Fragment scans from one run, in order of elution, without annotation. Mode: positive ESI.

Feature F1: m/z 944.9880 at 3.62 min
mass	Int.
205.074	71
211.047	96
250.052	64
255.069	91
277.059	71
299.197	58
338.140	64
383.081	67
386.223	57
443.112	78
456.192	55
468.162	58
474.185	63
552.108	75
571.054	63
621.080	84
642.514	55
653.851	67
669.610	57
688.929	54
695.765	54
706.788	78
761.068	71
763.620	55
766.017	58
842.120	55
866.622	62
944.985	100

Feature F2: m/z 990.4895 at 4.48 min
mass	Int.
159.021	21
177.030	32
225.166	19
285.188	22
299.262	21
335.064	43
339.269	30
349.250	30
353.070	20
357.283	33
358.290	27
367.249	31
367.317	18
383.303	24
385.275	37
395.333	18
403.285	21
405.315	25
423.317	100
424.340	26
441.333	65
442.337	48
443.350	18
459.339	28
532.169	19
701.350	19
819.405	18
921.946	19

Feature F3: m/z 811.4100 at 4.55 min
mass	Int.
141.010	25
161.122	18
231.164	27
285.180	17
297.255	32
298.255	24
321.257	38
325.251	49
326.248	20
339.264	92
340.273	20
349.249	23
355.298	19
357.276	100
358.284	26
365.275	24
367.259	47
368.265	35
383.292	33
385.272	91
395.327	21
405.308	30
406.312	21
413.339	21
423.320	89
424.327	36
441.339	54
442.342	41

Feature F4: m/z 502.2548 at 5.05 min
mass	Int.
93.059	24
169.097	27
170.088	22
184.100	24
212.139	24
225.043	27
252.062	31
264.062	49
265.076	41
265.939	24
267.943	37
278.085	77
279.087	100
280.094	30
297.094	23
304.096	22
307.114	21
329.973	35
331.978	28
334.008	21
343.993	42
345.992	33
358.010	36
360.012	26
362.187	22
388.189	27
389.193	26
468.106	23

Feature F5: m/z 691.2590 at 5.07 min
mass	Int.
91.026	12
145.040	13
179.008	14
238.191	13
281.133	12
337.098	23
353.158	12
377.278	12
407.145	12
409.165	17
410.183	12
411.174	13
412.998	13
440.246	14
443.314	17
486.155	12
504.202	12
511.095	12
513.184	12
535.273	14
550.091	15
600.232	15
659.226	22
660.239	12
661.256	20
673.391	13
674.629	13
691.265	100

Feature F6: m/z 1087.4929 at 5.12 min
mass	Int.
159.017	15
168.029	28
177.032	21
233.189	16
255.044	16
265.084	15
273.052	19
312.248	20
325.247	16
335.066	19
337.120	16
339.089	22
353.070	43
395.327	20
396.320	20
405.312	53
423.323	100
424.329	44
425.336	18
441.338	38
442.335	39
454.287	31
473.351	17
599.349	19
617.295	19
617.358	30
1083.518	16
1085.527	21

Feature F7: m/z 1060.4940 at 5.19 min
mass	Int.
125.085	10
133.042	21
163.052	17
265.087	10
279.105	10
295.101	33
309.086	10
325.216	12
339.092	14
343.225	10
344.227	10
377.274	15
377.301	10
395.300	34
405.273	11
423.286	100
424.287	35
425.302	18
441.297	83
442.295	20
443.306	11
581.328	15
599.318	15
600.332	23
601.363	10
618.331	12
625.162	14
1021.402	15

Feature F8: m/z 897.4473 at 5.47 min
mass	Int.
97.013	17
115.029	12
133.038	16
141.006	18
159.018	9
175.051	10
177.029	9
229.068	12
265.085	25
273.055	12
311.231	12
325.210	9
343.226	33
344.220	16
375.302	19
393.312	21
394.312	9
411.324	55
412.332	19
421.307	12
437.307	14
439.319	100
440.322	30
455.306	20
457.328	80
458.328	26
535.344	8
597.348	16

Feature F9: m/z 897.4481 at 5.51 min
mass	Int.
133.039	52
159.022	34
247.079	30
265.090	36
325.207	40
343.224	29
344.228	23
369.255	24
370.100	19
375.300	18
391.303	19
393.319	23
409.301	21
411.322	82
438.300	23
438.537	19
439.322	100
440.328	28
441.322	22
455.309	52
456.322	23
457.327	93
458.338	32
459.344	18
535.341	18
597.343	23
615.363	28
658.474	18

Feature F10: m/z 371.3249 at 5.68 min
mass	Int.
71.907	13
96.071	13
97.093	10
115.038	9
129.065	11
135.075	8
145.064	9
150.999	9
168.886	10
186.981	12
191.078	9
211.202	10
212.913	7
214.168	7
226.059	7
229.091	10
264.876	10
268.257	100
269.257	21
270.255	10
285.087	9
287.148	8
290.090	9
309.136	7
313.211	10
331.211	11
346.251	9
356.111	13

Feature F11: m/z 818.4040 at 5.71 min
mass	Int.
104.981	12
168.024	11
203.047	18
204.053	11
237.158	9
265.744	9
293.128	12
345.874	9
361.070	100
362.078	31
366.286	9
369.221	10
379.211	10
381.219	11
414.264	10
440.317	11
445.257	9
451.208	10
455.300	10
515.193	9
541.232	11
544.586	10
584.562	9
611.368	11
627.611	10
649.106	10
677.343	10
818.408	13

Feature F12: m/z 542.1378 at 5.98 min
mass	Int.
107.073	19
131.012	18
138.145	16
173.083	19
174.085	19
198.135	20
200.103	39
213.106	22
214.116	40
224.109	19
252.074	21
264.067	100
278.080	22
287.055	18
300.062	17
324.228	34
332.132	20
345.135	21
346.202	28
364.221	29
365.978	19
388.193	55
396.245	28
410.178	19
428.193	21
429.193	17
460.211	24
461.215	18

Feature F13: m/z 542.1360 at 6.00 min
mass	Int.
109.086	24
111.067	34
145.090	26
159.106	24
174.117	33
186.016	27
200.104	29
227.010	24
255.148	31
264.064	90
276.063	28
278.077	42
296.091	28
302.082	35
324.227	59
325.237	24
332.126	42
346.146	24
346.215	30
364.225	68
388.190	58
396.251	100
397.252	30
410.178	52
428.192	64
429.187	45
442.201	27
460.217	26

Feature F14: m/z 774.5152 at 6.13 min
mass	Int.
109.089	10
162.048	11
173.129	10
227.138	12
228.132	11
243.811	11
250.096	9
255.201	13
265.100	10
267.117	10
267.169	9
273.990	9
283.202	71
301.219	12
343.224	16
357.039	10
361.231	25
383.219	25
396.277	10
401.225	100
402.219	16
417.190	12
448.308	10
456.221	10
494.293	10
578.044	10
583.126	11
707.407	11

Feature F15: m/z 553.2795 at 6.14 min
mass	Int.
96.915	18
122.836	13
146.069	15
159.033	13
165.974	13
223.160	13
233.071	13
241.102	17
273.191	15
309.234	19
313.155	13
329.910	14
337.104	13
350.831	13
353.263	14
391.220	13
393.220	15
405.143	13
407.218	13
412.147	13
421.239	18
465.229	23
466.230	13
495.266	21
499.327	13
527.753	16
539.236	16
553.280	100

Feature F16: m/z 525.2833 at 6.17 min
mass	Int.
165.033	8
221.131	9
271.108	9
289.011	12
301.074	9
316.955	9
317.975	9
334.070	11
339.168	10
341.165	9
341.206	9
390.143	9
409.246	10
424.232	9
434.251	9
435.259	15
437.231	17
448.236	9
455.220	9
464.228	9
465.228	9
495.199	8
495.256	18
496.254	8
507.277	32
509.270	15
522.371	10
525.282	100

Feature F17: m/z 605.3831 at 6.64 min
mass	Int.
87.084	14
91.039	13
105.057	13
109.087	13
129.060	13
145.100	16
151.988	11
245.073	12
252.179	10
279.735	10
285.127	12
295.150	10
301.135	100
301.187	22
301.837	10
302.144	21
303.137	10
309.080	11
319.213	11
327.228	20
328.230	10
329.239	16
331.222	16
363.165	10
381.254	12
430.268	12
461.305	10
474.302	12

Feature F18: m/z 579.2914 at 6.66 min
mass	Int.
138.089	10
149.015	12
205.079	9
209.142	9
230.879	8
249.166	9
251.171	8
255.170	9
258.279	9
270.305	7
286.091	8
299.118	9
301.136	100
302.138	27
304.835	8
325.212	8
341.211	8
349.146	9
380.715	9
388.194	8
391.129	8
417.239	9
424.715	8
501.056	9
506.137	8
522.165	8
551.217	8
576.306	9

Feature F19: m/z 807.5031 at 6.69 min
mass	Int.
283.201	8
284.206	20
343.229	10
383.216	17
384.221	8
385.219	5
415.244	100
416.249	33
417.244	7

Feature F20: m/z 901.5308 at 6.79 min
mass	Int.
73.013	9
170.048	9
188.043	8
233.080	8
262.248	21
319.145	8
322.991	8
366.029	20
373.250	16
384.043	11
387.253	8
389.174	11
451.689	10
500.484	29
500.535	9
501.488	8
502.495	8
512.345	9
518.495	100
519.491	19
520.511	8
539.323	9
544.696	9
581.072	8
641.234	9
650.014	9
653.423	11
865.519	8

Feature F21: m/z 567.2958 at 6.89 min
mass	Int.
100.028	7
153.105	6
204.050	7
210.132	6
236.152	6
245.147	6
249.016	6
271.711	6
293.190	6
294.890	6
297.285	6
358.234	6
406.128	6
422.238	9
422.330	6
436.270	7
448.177	6
449.993	7
477.242	6
479.228	9
479.320	6
487.673	6
489.998	6
490.240	7
494.265	14
521.280	6
539.278	6
567.297	100

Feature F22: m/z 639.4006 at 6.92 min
mass	Int.
80.933	5
109.093	5
136.034	4
152.042	4
158.047	5
197.096	4
204.104	4
248.145	4
309.171	4
326.193	4
335.185	4
337.095	5
337.182	5
383.227	5
383.314	5
407.174	4
451.246	6
467.288	6
470.299	4
485.298	15
486.299	9
547.340	11
548.340	7
603.376	5
621.384	23
622.396	12
623.394	5
639.400	100

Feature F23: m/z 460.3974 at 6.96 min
mass	Int.
85.088	4
87.038	3
109.016	3
112.979	3
123.074	3
131.055	3
144.097	3
145.095	3
162.103	3
163.103	3
168.032	4
198.127	3
218.130	7
225.859	3
236.143	11
273.089	3
303.826	4
311.247	3
311.767	3
362.230	3
398.258	3
400.069	3
416.212	3
423.233	3
426.179	3
451.305	3
458.415	4
460.399	100

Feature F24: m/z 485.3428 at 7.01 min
mass	Int.
142.950	11
156.079	8
157.044	9
158.089	9
168.083	8
187.098	8
198.125	8
200.854	8
203.080	11
213.113	8
221.129	7
231.060	9
232.980	9
243.128	11
247.103	11
267.172	8
287.155	12
295.156	11
296.004	8
307.057	9
323.025	10
337.087	8
366.099	8
395.312	9
408.145	9
425.141	8
445.253	8
485.342	100

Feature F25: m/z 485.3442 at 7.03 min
mass	Int.
50.052	7
102.054	7
126.054	7
145.095	7
156.066	7
156.143	7
183.106	7
184.105	8
198.116	8
216.099	7
222.131	7
228.094	7
229.100	20
230.109	7
231.969	7
242.117	10
247.153	7
253.110	8
279.190	7
295.071	8
296.161	8
300.908	8
320.031	7
334.999	7
352.340	9
358.110	8
366.126	9
485.340	100

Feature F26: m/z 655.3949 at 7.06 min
mass	Int.
97.056	18
117.040	13
123.034	15
133.079	13
185.094	15
232.137	13
243.088	13
270.003	16
279.177	15
300.729	14
336.208	14
366.232	18
371.152	15
379.126	15
443.256	38
491.254	14
501.293	17
519.178	17
525.171	14
564.337	18
568.195	45
570.197	31
579.344	15
580.187	14
597.352	57
598.359	20
599.366	16
655.397	100

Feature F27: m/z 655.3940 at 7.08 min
mass	Int.
54.939	12
185.129	12
221.133	12
229.106	11
264.130	12
297.110	15
303.157	11
321.177	12
333.197	12
337.089	23
381.172	14
431.250	12
443.255	20
459.285	13
484.294	13
501.292	46
520.165	12
550.161	11
568.185	39
569.209	14
571.206	16
595.263	12
597.353	32
598.370	34
599.358	15
607.124	12
637.368	14
655.395	100

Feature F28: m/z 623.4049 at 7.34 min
mass	Int.
94.998	6
130.056	5
159.108	5
243.913	5
259.125	10
274.115	5
283.163	5
295.162	15
308.162	4
312.030	5
313.179	4
335.221	6
337.088	5
382.162	5
385.301	4
412.239	5
482.318	4
483.289	6
503.180	5
531.344	8
539.993	5
544.206	7
549.211	13
549.327	6
553.258	5
605.397	14
606.393	5
623.406	100

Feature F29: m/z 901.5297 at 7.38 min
mass	Int.
199.091	13
209.073	11
262.250	23
299.138	11
322.993	25
347.194	33
348.188	11
366.034	33
367.039	18
432.237	11
455.177	12
455.304	13
500.482	14
500.593	14
501.480	19
510.524	11
518.493	100
518.567	11
519.202	11
519.496	47
520.506	14
530.451	13
550.600	12
554.750	11
572.617	12
600.164	11
652.153	12
883.532	21

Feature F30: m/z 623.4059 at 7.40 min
mass	Int.
107.034	7
133.093	7
137.058	7
146.023	7
147.111	7
173.045	7
193.120	8
233.110	7
272.117	7
281.180	7
289.947	7
295.165	15
296.160	11
308.169	7
327.198	7
341.171	9
347.192	16
467.241	9
467.272	7
530.325	9
547.319	9
603.377	11
604.360	8
604.391	7
605.405	13
606.400	7
621.391	100
623.402	38

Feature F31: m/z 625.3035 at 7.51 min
mass	Int.
91.043	12
109.082	14
133.075	29
152.008	10
216.014	11
225.211	10
231.244	11
263.142	14
268.995	16
291.222	11
311.114	10
317.203	11
367.116	12
381.211	11
384.720	10
408.149	11
419.235	12
473.220	11
493.266	24
551.261	17
552.271	30
553.287	24
565.207	10
565.282	24
566.287	10
570.456	11
623.413	35
625.303	100

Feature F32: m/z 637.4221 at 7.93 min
mass	Int.
97.089	3
164.112	3
213.119	3
257.153	3
288.183	3
295.159	9
305.919	3
309.171	3
317.189	3
365.202	4
375.217	4
375.281	3
403.149	3
441.310	3
466.726	3
494.223	3
545.354	6
559.229	6
559.297	4
560.247	3
567.303	3
587.231	3
607.390	4
619.240	5
619.426	5
619.901	3
635.251	3
637.422	100

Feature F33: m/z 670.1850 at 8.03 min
mass	Int.
121.055	16
133.100	15
138.896	14
177.088	14
267.123	13
306.214	15
315.117	13
351.155	20
351.274	14
391.770	14
431.729	14
472.805	14
520.133	24
521.119	13
522.144	24
539.190	16
547.132	16
551.174	13
565.145	18
592.149	100
593.155	27
594.152	68
594.249	15
609.153	15
621.142	17
652.172	33
653.176	20
654.172	24

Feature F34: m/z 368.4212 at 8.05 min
mass	Int.
96.061	14
97.050	9
107.073	10
124.075	6
157.096	7
190.998	9
207.870	8
223.086	7
226.247	7
230.142	6
253.095	12
253.148	8
266.951	8
313.179	8
324.319	8
325.322	5
327.229	4
366.118	5
368.422	100

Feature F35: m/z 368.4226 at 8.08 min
mass	Int.
119.038	7
124.924	5
139.097	11
147.101	7
156.163	9
169.074	4
185.132	6
205.145	8
210.042	6
211.043	8
213.106	8
223.112	8
231.066	5
267.149	8
302.140	9
324.318	8
324.344	8
325.326	8
349.120	6
368.421	100

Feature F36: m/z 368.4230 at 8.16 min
mass	Int.
107.954	10
135.068	14
155.079	10
161.123	7
163.135	8
172.078	9
181.016	5
213.110	16
218.155	7
223.154	10
254.098	7
255.170	6
256.299	7
268.975	7
271.154	6
283.023	10
285.009	10
309.129	9
309.192	7
310.143	5
316.937	7
324.330	6
327.139	7
327.164	9
328.925	5
368.424	100

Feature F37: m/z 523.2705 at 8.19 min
mass	Int.
134.093	14
171.099	14
175.098	14
179.093	13
185.083	14
197.074	14
227.196	15
252.153	12
282.221	12
284.040	13
317.117	12
337.098	13
357.023	12
359.160	13
430.218	13
431.340	12
435.221	18
446.243	13
450.244	26
450.312	14
451.244	24
468.367	13
479.254	14
490.054	12
495.271	18
496.261	18
497.249	12
523.272	100

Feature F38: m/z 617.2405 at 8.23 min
mass	Int.
135.071	15
157.098	18
168.027	15
175.104	14
228.141	16
243.190	14
269.187	14
309.112	15
331.240	17
415.162	14
473.203	17
498.201	20
499.209	31
500.215	32
513.259	15
525.167	19
528.214	16
533.265	15
542.222	23
543.200	69
544.206	39
545.217	23
546.225	18
558.224	29
559.240	21
560.243	15
561.257	18
617.240	100

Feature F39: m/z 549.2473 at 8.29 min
mass	Int.
83.034	10
219.013	8
239.152	9
258.113	8
279.150	9
305.210	10
354.306	10
403.340	8
421.259	8
448.213	8
449.208	10
456.556	11
475.246	10
476.224	44
477.223	13
477.263	34
478.263	15
488.235	8
493.271	11
503.237	27
505.260	22
506.257	12
507.253	9
521.255	24
522.259	16
532.239	8
533.284	9
549.249	100

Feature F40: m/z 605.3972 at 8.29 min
mass	Int.
123.034	8
138.891	8
142.103	7
157.095	9
182.891	7
200.111	8
201.138	9
220.118	8
275.126	7
321.207	10
322.985	7
339.262	8
343.221	8
353.296	13
364.291	11
373.215	9
388.237	8
401.294	9
413.253	9
447.282	11
467.288	11
469.297	9
499.277	11
513.385	9
546.192	7
549.290	8
603.368	16
605.394	100

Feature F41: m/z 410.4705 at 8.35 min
mass	Int.
105.055	8
150.089	7
156.126	10
158.890	8
168.029	7
172.097	8
179.101	8
184.005	8
186.214	9
195.119	7
201.121	8
208.117	9
213.174	6
215.137	8
216.008	7
225.053	10
230.145	10
241.192	7
242.276	9
243.274	7
250.171	8
253.113	7
268.203	7
270.313	7
282.157	6
349.138	9
392.160	8
410.469	100

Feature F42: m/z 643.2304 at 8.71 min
mass	Int.
80.936	16
173.113	16
184.880	15
227.173	18
294.750	15
495.699	17
511.194	18
519.192	18
521.356	16
541.648	19
549.211	22
566.143	16
575.200	20
581.196	24
583.203	21
584.212	25
585.217	21
586.211	16
593.198	47
595.203	30
611.206	18
625.221	42
625.373	17
626.214	32
627.236	18
627.327	18
628.213	16
643.228	100

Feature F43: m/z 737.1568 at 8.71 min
mass	Int.
107.956	14
138.896	10
192.099	11
221.107	10
226.014	13
235.978	13
254.821	11
359.876	10
362.823	15
364.805	12
364.834	11
370.452	11
371.708	14
413.944	12
511.239	13
525.194	12
526.176	11
548.247	11
560.245	11
577.494	12
589.218	10
613.230	12
614.247	11
625.208	15
657.311	11
679.129	13
686.218	12
737.155	100

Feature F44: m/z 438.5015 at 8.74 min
mass	Int.
80.936	5
83.032	5
83.072	4
90.961	4
105.053	7
134.061	7
147.070	6
149.017	5
149.119	5
153.048	4
155.010	6
174.977	4
176.060	7
181.121	7
191.997	4
213.259	7
214.248	22
217.084	4
224.874	5
233.055	4
242.275	7
270.320	4
311.254	6
331.971	4
337.102	6
385.270	4
405.182	5
438.501	100

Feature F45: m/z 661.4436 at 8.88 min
mass	Int.
55.069	12
171.113	9
177.162	10
189.056	11
198.861	9
201.079	10
217.026	10
243.100	10
261.172	10
295.071	14
341.208	18
343.220	32
344.231	13
353.083	9
396.962	10
439.146	10
475.225	10
498.949	10
528.215	10
597.548	9
606.170	11
634.267	9
643.437	32
644.439	18
659.289	48
659.435	13
659.474	12
661.444	100

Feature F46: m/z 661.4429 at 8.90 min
mass	Int.
107.069	10
119.077	10
166.089	9
173.127	10
194.024	12
211.147	13
262.108	9
266.850	10
325.220	12
341.209	22
342.212	9
343.221	32
343.276	9
344.212	10
371.183	10
375.206	11
375.250	9
384.981	9
455.054	10
533.192	9
625.178	12
627.236	11
643.428	26
644.434	28
644.493	11
645.426	13
659.291	14
661.440	100

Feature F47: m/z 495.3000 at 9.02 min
mass	Int.
125.087	12
139.065	10
151.122	14
158.080	11
159.006	10
174.119	13
184.882	10
231.090	10
242.974	13
258.804	12
276.196	12
301.129	15
305.120	14
307.130	9
323.140	10
337.091	11
338.173	13
353.828	16
363.200	10
364.185	12
364.216	12
413.249	10
413.282	14
457.225	9
469.742	10
492.258	10
493.303	10
495.301	100

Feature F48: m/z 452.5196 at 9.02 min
mass	Int.
138.896	10
147.070	9
157.096	13
184.883	13
184.946	12
188.051	13
189.018	14
189.094	15
195.112	15
213.111	12
214.246	14
228.259	9
233.016	10
242.271	17
242.831	10
266.280	12
280.221	12
292.159	11
301.136	18
319.107	9
378.078	10
413.264	31
414.262	25
423.218	10
430.363	14
450.273	11
450.337	10
452.519	100

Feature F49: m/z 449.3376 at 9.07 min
mass	Int.
128.976	15
134.997	14
135.073	12
149.012	14
169.002	17
183.863	13
184.888	12
197.113	14
206.951	14
213.032	15
234.070	16
238.166	16
247.124	16
264.175	13
265.142	9
274.875	10
282.308	12
328.042	15
330.195	12
330.904	12
335.177	10
349.205	11
381.347	13
384.166	9
437.381	8
447.251	12
447.306	8
449.339	100

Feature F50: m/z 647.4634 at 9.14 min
mass	Int.
135.105	9
160.125	11
169.126	9
169.960	9
171.112	9
221.148	10
237.094	9
256.273	11
266.802	10
267.126	9
275.278	10
278.848	11
309.164	8
316.764	9
329.229	9
330.228	8
340.182	8
341.206	100
342.213	34
342.276	11
343.225	8
344.223	9
355.159	10
361.225	9
426.663	9
507.295	9
562.903	8
615.331	9

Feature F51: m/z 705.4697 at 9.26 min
mass	Int.
99.068	14
169.026	15
172.120	13
198.855	17
201.178	14
208.022	14
208.088	15
250.253	14
258.727	16
279.293	13
299.280	15
333.887	13
337.102	14
343.221	48
344.221	40
353.909	13
370.238	14
371.164	14
380.998	13
383.218	100
384.220	43
387.248	31
389.241	13
403.732	16
497.826	13
562.262	15
703.459	51
705.470	30

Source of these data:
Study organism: Porites
Acquired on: maXis
Sample: method: maXis QTOF
Project: Coral Interface Metabolomics
Keywords: Coral
Accession: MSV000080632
